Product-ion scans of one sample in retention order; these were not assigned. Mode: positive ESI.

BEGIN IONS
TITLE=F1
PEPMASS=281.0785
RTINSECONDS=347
281.079 100
END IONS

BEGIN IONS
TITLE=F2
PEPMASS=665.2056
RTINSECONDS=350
196.112 21
259.096 14
305.086 37
351.077 23
416.121 89
420.152 15
425.128 31
536.161 100
536.663 48
537.163 22
END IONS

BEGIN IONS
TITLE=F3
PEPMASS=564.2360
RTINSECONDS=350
181.088 7
196.112 11
259.096 10
281.078 36
282.081 5
284.168 4
299.087 10
306.147 100
307.150 17
324.158 6
END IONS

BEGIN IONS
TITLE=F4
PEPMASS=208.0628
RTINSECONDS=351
84.957 18
125.984 16
181.087 19
185.047 100
186.048 17
194.052 98
194.093 42
196.112 16
196.987 15
208.064 23
END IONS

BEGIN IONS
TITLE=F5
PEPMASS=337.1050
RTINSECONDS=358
229.089 7
255.062 5
258.102 7
264.067 5
294.917 6
301.210 6
310.067 10
319.118 6
333.089 6
337.101 100
END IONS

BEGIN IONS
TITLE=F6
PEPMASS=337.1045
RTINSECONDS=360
161.135 9
201.168 6
260.087 6
268.052 7
293.892 6
298.042 7
309.881 6
314.946 6
316.699 7
337.106 100
END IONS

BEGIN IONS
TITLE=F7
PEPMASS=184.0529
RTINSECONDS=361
131.974 17
141.963 16
159.970 36
160.052 11
161.041 15
169.997 12
170.042 100
173.050 14
182.052 21
184.056 30
END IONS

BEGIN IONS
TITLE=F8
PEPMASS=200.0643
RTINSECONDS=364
117.071 25
140.958 22
159.041 71
167.033 49
168.044 100
173.068 21
176.041 40
177.049 98
184.053 21
186.055 65
END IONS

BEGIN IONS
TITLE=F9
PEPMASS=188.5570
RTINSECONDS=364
103.050 12
131.048 100
133.065 10
157.033 7
159.043 27
161.058 10
165.055 7
168.042 11
177.051 16
187.047 15
END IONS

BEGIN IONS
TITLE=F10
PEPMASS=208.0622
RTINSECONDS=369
143.997 7
157.033 7
167.035 26
175.035 8
176.042 100
185.046 79
194.053 63
198.070 6
201.088 7
208.062 39
END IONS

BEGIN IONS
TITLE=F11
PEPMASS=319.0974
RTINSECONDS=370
205.050 13
229.047 8
259.096 51
278.073 22
281.077 55
287.076 40
296.081 100
299.088 15
305.086 98
308.096 9
END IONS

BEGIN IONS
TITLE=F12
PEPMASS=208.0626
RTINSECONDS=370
121.104 11
138.015 9
167.037 40
176.041 60
176.133 12
179.181 10
185.046 100
185.080 10
194.051 19
208.066 25
END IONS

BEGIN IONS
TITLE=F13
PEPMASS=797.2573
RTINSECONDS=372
259.088 3
281.077 100
282.083 13
299.086 21
322.105 6
326.132 4
383.329 3
471.809 3
539.173 27
540.169 5
END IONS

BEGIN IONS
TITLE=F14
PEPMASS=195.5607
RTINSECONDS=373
128.063 12
161.034 26
170.042 100
171.041 12
174.970 8
179.046 36
181.047 8
182.048 11
184.052 28
193.060 32
END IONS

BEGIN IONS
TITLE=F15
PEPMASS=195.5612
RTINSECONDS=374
142.049 12
152.025 37
161.036 47
163.032 13
165.121 12
170.041 77
177.862 14
179.046 38
182.047 23
193.058 100
END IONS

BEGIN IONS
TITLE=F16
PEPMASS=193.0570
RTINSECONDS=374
123.010 13
129.068 13
135.045 26
150.835 12
161.035 100
170.040 47
173.035 13
178.058 14
179.044 38
182.053 26
END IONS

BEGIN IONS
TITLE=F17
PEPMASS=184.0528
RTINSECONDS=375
125.983 34
133.981 54
152.026 53
159.968 100
161.036 65
169.047 35
173.046 25
179.046 35
180.010 50
182.049 26
END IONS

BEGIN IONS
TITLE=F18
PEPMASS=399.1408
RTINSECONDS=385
233.081 53
243.101 15
281.076 14
282.081 17
285.045 16
286.044 17
297.072 57
315.084 65
383.057 16
399.145 100
END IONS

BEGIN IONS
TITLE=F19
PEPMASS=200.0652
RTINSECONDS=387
168.044 35
174.980 24
176.038 28
177.047 100
185.044 49
186.052 66
189.058 24
193.064 24
198.055 27
200.065 81
END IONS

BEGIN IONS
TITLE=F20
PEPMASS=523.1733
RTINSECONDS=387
243.100 5
265.082 28
281.078 100
282.084 18
283.096 8
289.094 12
299.089 28
392.132 12
399.133 6
504.153 5
END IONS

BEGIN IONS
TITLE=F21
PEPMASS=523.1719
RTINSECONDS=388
265.084 44
266.088 8
281.078 100
282.083 13
283.090 13
289.090 4
299.089 46
300.095 7
392.131 6
505.236 4
END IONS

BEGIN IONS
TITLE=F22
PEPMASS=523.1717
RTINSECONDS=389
265.082 38
266.082 11
267.105 9
281.078 100
282.087 10
283.094 20
289.084 8
299.089 56
305.088 9
520.215 8
END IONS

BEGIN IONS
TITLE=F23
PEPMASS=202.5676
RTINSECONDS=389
123.046 19
159.041 24
164.977 21
177.048 100
180.056 19
181.063 16
186.055 55
189.059 51
190.057 24
200.066 87
END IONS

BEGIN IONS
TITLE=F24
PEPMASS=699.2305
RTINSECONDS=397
324.122 15
325.128 6
346.104 83
347.106 16
348.109 5
354.132 30
355.147 8
376.114 100
377.119 30
671.162 5
END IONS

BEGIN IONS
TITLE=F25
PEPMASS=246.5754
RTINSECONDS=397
131.048 22
175.037 31
187.037 43
189.054 100
190.054 37
199.074 18
219.074 21
228.067 21
229.088 30
235.264 20
END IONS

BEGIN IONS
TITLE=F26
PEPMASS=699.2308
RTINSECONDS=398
294.081 10
324.122 71
325.130 21
346.103 43
347.105 18
354.130 11
376.081 12
376.115 100
377.118 29
398.092 12
END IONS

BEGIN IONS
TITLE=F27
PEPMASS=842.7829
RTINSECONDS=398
267.094 11
281.081 12
324.086 13
324.124 100
325.124 20
354.137 21
355.140 14
685.187 13
703.199 26
715.190 18
END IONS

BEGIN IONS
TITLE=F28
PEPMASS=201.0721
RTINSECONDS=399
148.048 11
169.054 22
170.046 13
175.041 15
176.987 16
178.056 100
186.094 13
187.065 56
192.197 13
198.057 13
END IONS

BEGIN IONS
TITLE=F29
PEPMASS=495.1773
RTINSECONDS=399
184.075 8
245.114 7
247.128 11
249.107 10
251.067 88
267.100 100
268.097 9
269.079 31
285.108 34
286.120 8
END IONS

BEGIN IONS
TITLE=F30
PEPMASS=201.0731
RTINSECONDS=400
158.954 14
176.980 23
178.057 98
179.059 16
187.060 100
190.070 26
191.178 13
192.068 17
198.059 15
201.070 59
END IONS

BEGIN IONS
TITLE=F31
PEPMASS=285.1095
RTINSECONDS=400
201.094 29
209.951 39
213.055 40
233.066 34
254.070 32
264.066 35
267.093 52
282.104 100
283.091 29
283.122 29
END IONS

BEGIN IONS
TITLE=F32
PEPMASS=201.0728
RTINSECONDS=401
129.074 5
143.057 7
159.043 8
160.050 7
174.984 6
176.982 8
178.057 100
187.061 19
199.072 6
201.074 35
END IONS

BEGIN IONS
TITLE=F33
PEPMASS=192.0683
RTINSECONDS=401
112.002 9
115.053 12
131.896 9
169.052 13
178.019 9
178.057 94
179.043 12
181.068 17
187.063 100
190.050 21
END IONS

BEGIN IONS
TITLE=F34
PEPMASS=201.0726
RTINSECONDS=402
145.101 12
149.037 19
176.977 29
178.056 100
187.029 12
187.062 69
189.054 15
194.987 41
195.056 13
201.076 21
END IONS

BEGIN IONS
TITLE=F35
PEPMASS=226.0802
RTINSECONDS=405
139.050 15
175.033 54
187.037 16
201.050 23
203.062 100
212.070 26
213.055 39
215.072 26
221.077 26
224.078 32
END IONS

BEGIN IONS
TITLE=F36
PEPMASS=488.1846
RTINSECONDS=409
257.075 9
326.093 10
332.120 20
341.126 59
342.126 8
350.123 27
351.143 7
359.133 13
387.109 8
488.185 100
END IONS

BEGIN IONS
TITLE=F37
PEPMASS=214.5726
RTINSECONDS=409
125.985 13
144.000 12
170.037 12
179.043 17
184.054 16
193.058 55
194.060 12
203.066 44
204.110 11
212.068 100
END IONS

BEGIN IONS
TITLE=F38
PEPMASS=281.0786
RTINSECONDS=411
116.994 23
161.130 22
172.955 28
181.030 33
181.079 23
184.070 43
240.099 100
246.068 20
252.139 25
281.078 72
END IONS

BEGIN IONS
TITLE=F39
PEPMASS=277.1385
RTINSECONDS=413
99.987 9
131.003 22
147.032 17
149.012 20
156.018 13
156.037 47
234.952 19
252.952 9
257.974 9
277.137 100
END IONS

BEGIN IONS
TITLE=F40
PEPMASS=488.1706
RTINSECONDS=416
201.045 4
244.061 34
245.063 5
272.055 91
273.060 23
274.070 5
407.845 3
470.165 9
471.175 7
488.169 100
END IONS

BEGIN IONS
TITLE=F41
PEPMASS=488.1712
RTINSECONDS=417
244.060 56
245.064 9
259.096 13
272.055 93
273.057 14
274.070 6
446.867 6
470.155 10
471.181 7
488.170 100
END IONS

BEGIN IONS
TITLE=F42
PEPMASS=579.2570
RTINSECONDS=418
109.025 6
281.189 9
292.082 7
321.146 23
322.146 12
332.211 6
485.183 7
535.259 8
577.247 6
579.260 100
END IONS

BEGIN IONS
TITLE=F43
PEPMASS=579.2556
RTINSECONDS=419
259.097 21
349.141 40
358.096 15
360.805 15
451.250 15
487.932 17
513.808 17
548.012 17
577.264 21
579.250 100
END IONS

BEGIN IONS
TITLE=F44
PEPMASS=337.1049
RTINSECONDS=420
110.102 5
209.125 7
276.083 6
290.890 5
301.909 5
302.088 5
313.067 5
316.850 7
335.124 11
337.104 100
END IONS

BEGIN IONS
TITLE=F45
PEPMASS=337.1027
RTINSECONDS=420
111.001 6
184.103 7
229.084 8
308.914 7
312.926 7
314.109 7
315.120 7
331.221 8
335.123 23
337.107 100
END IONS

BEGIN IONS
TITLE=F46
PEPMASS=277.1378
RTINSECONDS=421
119.018 10
131.002 11
149.016 19
156.037 17
167.025 14
205.030 10
216.964 11
234.949 11
257.944 12
277.139 100
END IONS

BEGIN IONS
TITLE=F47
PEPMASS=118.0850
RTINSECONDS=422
115.004 5
118.085 100
END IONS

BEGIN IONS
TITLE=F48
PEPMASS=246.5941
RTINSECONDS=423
131.047 21
132.063 15
175.031 15
189.055 100
190.058 19
212.814 15
213.051 16
230.950 15
241.049 31
245.088 22
END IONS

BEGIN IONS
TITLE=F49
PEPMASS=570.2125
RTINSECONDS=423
257.082 10
280.059 5
286.068 4
310.106 28
313.142 12
313.273 4
338.100 43
339.103 7
554.216 5
570.211 100
END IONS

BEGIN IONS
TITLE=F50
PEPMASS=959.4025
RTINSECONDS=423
335.125 100
336.129 22
353.135 26
354.140 6
497.192 5
497.694 3
644.256 5
644.756 5
647.262 34
648.266 12
END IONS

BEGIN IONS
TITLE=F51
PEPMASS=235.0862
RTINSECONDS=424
166.029 30
175.033 100
184.038 63
194.058 49
203.063 67
212.073 31
215.079 26
221.071 18
226.080 18
235.084 57
END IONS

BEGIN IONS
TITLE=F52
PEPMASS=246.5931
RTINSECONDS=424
131.048 97
174.013 57
175.036 57
184.033 54
189.035 71
189.054 100
193.039 50
203.062 73
234.067 50
235.085 95
END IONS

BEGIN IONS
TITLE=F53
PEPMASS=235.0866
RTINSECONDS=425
161.035 20
175.034 59
183.073 16
184.038 97
194.058 25
203.065 84
212.068 18
217.077 16
226.084 15
235.086 100
END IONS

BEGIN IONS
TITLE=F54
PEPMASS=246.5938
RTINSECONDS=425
131.047 72
175.039 38
177.056 63
189.055 100
214.059 37
215.063 29
229.087 30
234.069 48
235.087 39
245.081 42
END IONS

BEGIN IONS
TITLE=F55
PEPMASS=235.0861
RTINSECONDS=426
128.068 11
161.034 14
175.034 100
184.039 22
189.073 10
194.065 15
203.065 63
212.068 30
226.085 28
229.995 18
END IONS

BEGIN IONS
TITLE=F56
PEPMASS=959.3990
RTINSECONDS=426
335.125 100
336.130 27
338.876 14
353.137 69
354.139 17
647.262 79
648.269 34
722.991 13
777.370 14
808.451 17
END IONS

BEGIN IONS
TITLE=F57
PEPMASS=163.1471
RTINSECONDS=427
81.067 14
106.073 6
107.084 35
120.090 7
135.090 4
136.120 10
154.025 6
158.039 5
161.038 8
163.146 100
END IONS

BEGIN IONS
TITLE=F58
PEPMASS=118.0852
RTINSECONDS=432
96.996 4
118.086 100
END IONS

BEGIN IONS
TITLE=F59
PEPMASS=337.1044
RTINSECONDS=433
240.062 17
256.058 48
266.087 19
270.076 43
282.076 74
292.098 30
308.905 21
310.109 73
335.121 29
337.101 100
END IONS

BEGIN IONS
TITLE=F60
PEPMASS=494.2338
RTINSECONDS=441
184.073 15
209.117 12
214.062 14
265.087 16
266.155 28
354.107 13
436.190 24
476.217 25
477.231 17
494.228 100
END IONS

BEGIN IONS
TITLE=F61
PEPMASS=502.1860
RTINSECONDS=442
215.060 10
230.081 5
258.076 69
259.078 4
286.070 70
287.075 18
288.084 6
381.272 4
484.196 4
502.185 100
END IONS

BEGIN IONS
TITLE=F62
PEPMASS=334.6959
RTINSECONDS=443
141.023 28
147.118 31
159.030 25
177.045 58
195.052 51
272.158 30
281.154 31
294.171 24
314.183 90
323.187 100
END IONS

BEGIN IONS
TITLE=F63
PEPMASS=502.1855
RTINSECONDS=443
193.078 3
242.284 6
243.052 8
258.076 47
265.081 3
286.069 65
287.073 14
499.212 4
500.223 3
502.186 100
END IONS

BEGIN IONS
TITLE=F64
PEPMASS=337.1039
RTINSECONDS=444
98.976 13
177.039 15
195.052 32
233.067 16
294.164 19
314.176 27
314.691 32
323.689 38
335.247 23
337.105 100
END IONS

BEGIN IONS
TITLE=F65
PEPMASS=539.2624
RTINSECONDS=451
143.085 20
171.079 23
235.081 20
244.055 29
272.057 71
313.138 26
331.133 31
377.142 28
393.201 21
539.266 100
END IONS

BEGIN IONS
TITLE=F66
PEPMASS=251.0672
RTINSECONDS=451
154.943 48
200.982 17
223.960 17
227.001 19
228.973 22
230.128 16
237.007 16
247.107 20
248.952 17
251.063 100
END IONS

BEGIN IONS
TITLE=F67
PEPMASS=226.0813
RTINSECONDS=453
90.975 18
139.992 19
149.023 21
168.080 18
175.038 100
186.960 22
195.086 17
203.067 18
212.068 25
213.055 48
END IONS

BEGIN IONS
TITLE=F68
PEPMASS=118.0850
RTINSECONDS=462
105.959 12
118.083 100
END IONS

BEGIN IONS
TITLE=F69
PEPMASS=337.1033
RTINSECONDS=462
137.136 13
248.044 12
265.129 17
267.144 13
284.962 12
285.050 15
308.899 12
315.189 15
335.179 13
337.104 100
END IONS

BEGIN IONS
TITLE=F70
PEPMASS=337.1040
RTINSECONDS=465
134.057 11
202.066 12
215.820 12
233.119 22
255.129 13
267.138 10
298.905 14
315.091 18
335.126 67
337.106 100
END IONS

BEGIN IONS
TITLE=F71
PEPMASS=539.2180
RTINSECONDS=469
201.044 6
234.128 7
244.060 50
250.155 22
272.054 100
273.059 17
274.072 11
521.205 33
522.208 10
539.218 76
END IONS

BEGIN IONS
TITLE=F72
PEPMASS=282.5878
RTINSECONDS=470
155.954 6
187.044 8
234.041 6
235.077 6
245.111 6
259.022 7
262.078 28
271.081 100
280.089 42
281.075 10
END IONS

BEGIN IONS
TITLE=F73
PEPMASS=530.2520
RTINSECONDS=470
189.055 89
190.058 14
203.069 46
229.079 9
245.078 11
283.136 20
309.150 12
363.087 11
485.195 100
486.197 46
END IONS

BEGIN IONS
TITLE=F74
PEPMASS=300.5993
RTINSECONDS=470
84.958 11
251.064 13
262.070 26
262.181 12
266.066 14
271.082 34
276.932 16
280.076 26
288.949 11
289.089 100
END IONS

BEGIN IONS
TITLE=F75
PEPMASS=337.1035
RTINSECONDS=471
98.983 17
167.159 8
229.086 13
279.123 11
294.919 16
308.906 13
315.680 10
316.201 9
335.128 15
337.102 100
END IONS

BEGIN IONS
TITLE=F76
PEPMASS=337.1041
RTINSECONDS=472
81.032 8
98.985 9
225.106 8
267.143 12
276.905 9
281.916 8
315.192 9
315.687 10
335.125 31
337.103 100
END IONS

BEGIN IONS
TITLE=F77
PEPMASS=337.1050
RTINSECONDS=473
133.048 10
158.076 11
169.119 11
172.079 14
198.961 10
233.132 22
291.925 13
297.897 10
306.880 11
337.104 100
END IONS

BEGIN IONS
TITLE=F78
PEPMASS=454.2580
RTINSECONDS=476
86.024 5
121.028 55
133.098 5
164.069 4
175.113 4
180.065 9
233.081 26
292.115 24
293.125 6
454.260 100
END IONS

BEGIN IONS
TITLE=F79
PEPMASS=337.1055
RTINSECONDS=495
179.093 9
188.113 10
219.083 11
234.147 9
234.864 9
281.110 9
290.899 11
295.085 12
308.913 11
337.104 100
END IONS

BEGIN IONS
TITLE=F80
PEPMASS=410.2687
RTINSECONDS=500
121.028 16
164.069 11
180.065 61
181.066 8
248.128 7
327.113 5
355.136 4
384.654 7
385.156 5
410.269 100
END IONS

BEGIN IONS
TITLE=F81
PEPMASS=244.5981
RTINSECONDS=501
126.027 11
182.042 52
189.050 23
191.046 19
195.049 13
210.073 100
211.074 12
213.085 18
222.081 26
242.092 38
END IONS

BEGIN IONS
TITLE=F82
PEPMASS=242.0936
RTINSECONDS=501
182.042 92
189.050 19
191.046 49
195.056 24
200.062 20
201.054 27
210.072 100
218.070 25
219.079 28
242.094 28
END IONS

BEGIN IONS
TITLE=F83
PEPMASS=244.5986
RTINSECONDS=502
173.036 34
178.057 19
182.040 67
189.052 50
210.072 100
211.079 15
218.067 15
219.075 35
222.082 22
228.080 22
END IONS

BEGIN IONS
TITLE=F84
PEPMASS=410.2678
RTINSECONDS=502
121.028 21
164.069 9
180.065 71
181.061 4
248.125 5
329.197 3
349.139 4
368.893 3
388.894 4
410.269 100
END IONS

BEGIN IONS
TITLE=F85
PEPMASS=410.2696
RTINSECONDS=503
121.032 29
180.063 63
181.072 12
190.060 13
304.045 14
368.885 12
376.372 12
387.883 12
402.164 14
410.269 100
END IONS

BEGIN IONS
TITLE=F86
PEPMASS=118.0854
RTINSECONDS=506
115.493 8
118.086 100
END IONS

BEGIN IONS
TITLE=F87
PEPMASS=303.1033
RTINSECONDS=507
150.032 11
159.041 14
168.045 12
211.076 17
256.058 14
271.083 34
276.739 11
280.089 61
289.091 100
290.082 26
END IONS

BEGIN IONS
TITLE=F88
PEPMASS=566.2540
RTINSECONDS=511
105.033 22
145.101 2
229.085 2
254.117 100
255.117 13
257.085 7
313.143 22
314.153 3
337.104 4
382.124 4
END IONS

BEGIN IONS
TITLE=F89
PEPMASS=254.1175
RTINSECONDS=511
105.032 100
106.034 6
152.939 6
188.969 7
234.940 6
241.937 8
242.932 7
245.860 8
248.943 7
254.120 59
END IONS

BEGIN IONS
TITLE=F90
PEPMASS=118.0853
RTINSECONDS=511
76.932 16
118.085 100
END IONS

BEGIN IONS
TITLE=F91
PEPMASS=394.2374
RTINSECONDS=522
105.071 15
121.100 45
161.095 14
161.127 13
187.076 68
216.106 17
232.097 100
345.681 14
374.190 17
394.241 92
END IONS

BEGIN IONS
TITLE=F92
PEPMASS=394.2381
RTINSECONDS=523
107.093 11
121.031 18
149.138 10
187.072 11
188.087 9
232.097 100
233.096 14
381.276 14
391.183 10
394.243 68
END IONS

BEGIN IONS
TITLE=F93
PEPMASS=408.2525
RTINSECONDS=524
147.072 12
152.073 16
187.073 19
188.080 11
246.112 84
247.117 25
313.145 10
353.688 10
387.115 10
408.251 100
END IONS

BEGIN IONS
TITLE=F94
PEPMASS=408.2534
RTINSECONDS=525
121.025 6
173.099 6
180.067 11
187.073 19
230.115 7
246.112 39
247.111 6
353.187 7
363.105 6
408.255 100
END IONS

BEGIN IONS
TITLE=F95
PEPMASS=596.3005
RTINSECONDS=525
181.088 31
196.111 100
224.114 16
238.157 15
266.154 69
267.155 17
284.161 29
313.141 45
537.393 25
596.299 33
END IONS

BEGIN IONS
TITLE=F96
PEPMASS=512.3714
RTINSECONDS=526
83.048 8
311.199 6
335.124 7
429.313 6
435.325 17
436.336 12
453.346 9
454.337 6
510.354 6
512.374 100
END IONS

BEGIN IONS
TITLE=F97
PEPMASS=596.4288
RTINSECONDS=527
83.047 7
196.110 10
266.155 8
319.246 9
417.324 8
493.340 16
537.388 19
538.406 7
573.309 22
596.429 100
END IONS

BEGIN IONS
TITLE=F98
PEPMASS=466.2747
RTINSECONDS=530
194.096 9
218.098 8
220.113 26
234.127 17
235.137 17
250.159 100
251.161 28
316.202 12
339.294 39
466.272 85
END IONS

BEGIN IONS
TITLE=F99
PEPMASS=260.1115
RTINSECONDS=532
198.063 23
217.049 26
227.068 68
228.090 100
229.050 94
237.092 53
244.074 21
249.100 47
257.093 23
258.111 61
END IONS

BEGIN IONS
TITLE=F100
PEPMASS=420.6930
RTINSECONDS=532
400.184 9
400.679 4
409.184 100
409.685 45
410.190 12
410.692 3
418.191 19
418.692 10
419.162 5
420.696 4
END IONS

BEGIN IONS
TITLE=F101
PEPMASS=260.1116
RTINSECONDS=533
177.054 41
205.048 61
217.049 68
219.088 46
228.091 50
229.049 84
230.053 42
237.096 100
249.103 86
258.111 46
END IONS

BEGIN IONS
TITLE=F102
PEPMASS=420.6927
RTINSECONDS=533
387.113 4
400.183 9
400.683 6
403.182 4
409.186 100
409.689 48
410.188 14
418.186 17
419.162 9
420.695 5
END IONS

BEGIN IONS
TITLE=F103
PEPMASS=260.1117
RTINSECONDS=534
190.059 22
202.059 21
205.050 43
217.046 52
219.065 27
227.070 62
229.048 100
230.052 32
237.096 23
249.107 25
END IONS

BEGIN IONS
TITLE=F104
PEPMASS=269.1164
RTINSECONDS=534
119.082 40
182.064 28
207.069 35
208.075 28
219.084 36
228.091 100
237.097 75
246.105 33
250.945 29
260.118 51
END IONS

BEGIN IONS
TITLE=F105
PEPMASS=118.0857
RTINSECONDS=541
116.973 8
117.957 14
117.978 4
118.038 7
118.056 5
118.084 100
118.127 6
END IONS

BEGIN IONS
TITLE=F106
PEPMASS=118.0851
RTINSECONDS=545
83.024 12
118.086 100
END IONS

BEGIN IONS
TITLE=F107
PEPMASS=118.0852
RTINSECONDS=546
115.054 6
118.085 100
END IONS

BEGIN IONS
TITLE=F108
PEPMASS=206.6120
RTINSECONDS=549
79.054 6
81.068 8
93.069 7
125.986 6
128.988 8
146.995 8
161.204 7
181.112 9
195.106 44
204.110 100
END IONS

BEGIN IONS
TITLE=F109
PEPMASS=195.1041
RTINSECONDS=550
95.082 25
161.016 25
161.034 40
173.049 34
179.068 28
181.104 20
183.107 19
186.097 30
193.056 36
195.104 100
END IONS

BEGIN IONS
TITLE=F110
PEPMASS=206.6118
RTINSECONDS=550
81.069 3
146.996 5
172.102 4
181.104 6
186.099 5
195.073 4
195.105 40
196.102 5
203.775 3
204.108 100
END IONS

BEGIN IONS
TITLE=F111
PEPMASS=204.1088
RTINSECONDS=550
79.051 13
91.058 12
109.097 12
158.105 11
170.067 11
172.096 10
183.036 12
186.106 13
195.103 54
204.110 100
END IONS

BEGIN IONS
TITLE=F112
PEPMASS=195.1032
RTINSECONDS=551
105.068 25
135.042 67
146.994 25
161.037 36
163.108 27
164.099 25
170.038 53
183.055 30
193.055 40
195.102 100
END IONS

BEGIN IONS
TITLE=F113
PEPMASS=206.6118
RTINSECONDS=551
84.961 26
121.100 21
136.989 13
159.110 16
162.003 13
167.027 13
183.110 13
195.107 32
196.920 13
204.108 100
END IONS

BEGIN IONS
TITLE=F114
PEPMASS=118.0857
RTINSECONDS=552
78.931 11
118.085 100
END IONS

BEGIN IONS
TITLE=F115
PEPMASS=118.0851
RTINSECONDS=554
76.936 5
118.085 100
END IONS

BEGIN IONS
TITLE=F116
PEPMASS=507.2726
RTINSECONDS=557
107.086 15
203.027 16
243.066 31
245.079 16
250.158 29
267.065 20
271.057 31
415.106 47
483.174 17
507.272 100
END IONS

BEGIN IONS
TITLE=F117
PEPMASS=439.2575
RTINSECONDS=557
313.104 11
313.141 18
332.036 12
332.117 58
334.122 14
341.121 100
342.129 22
350.132 60
375.149 18
385.213 11
END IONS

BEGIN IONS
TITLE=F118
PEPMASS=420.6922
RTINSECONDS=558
257.081 5
332.118 29
341.123 100
342.130 10
350.128 62
351.132 11
353.128 5
369.099 5
387.110 5
419.163 5
END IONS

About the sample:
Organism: Citrus sinensis
Mass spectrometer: maXis 4G
Preparation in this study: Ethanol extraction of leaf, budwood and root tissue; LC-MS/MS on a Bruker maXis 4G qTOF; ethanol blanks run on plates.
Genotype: rootstock Swingle
Disease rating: 1.5
Material: Roots
Setting: orchard grove
Strain: Hamlin scion
Health: Survivor
Extract: ethanol
Dataset: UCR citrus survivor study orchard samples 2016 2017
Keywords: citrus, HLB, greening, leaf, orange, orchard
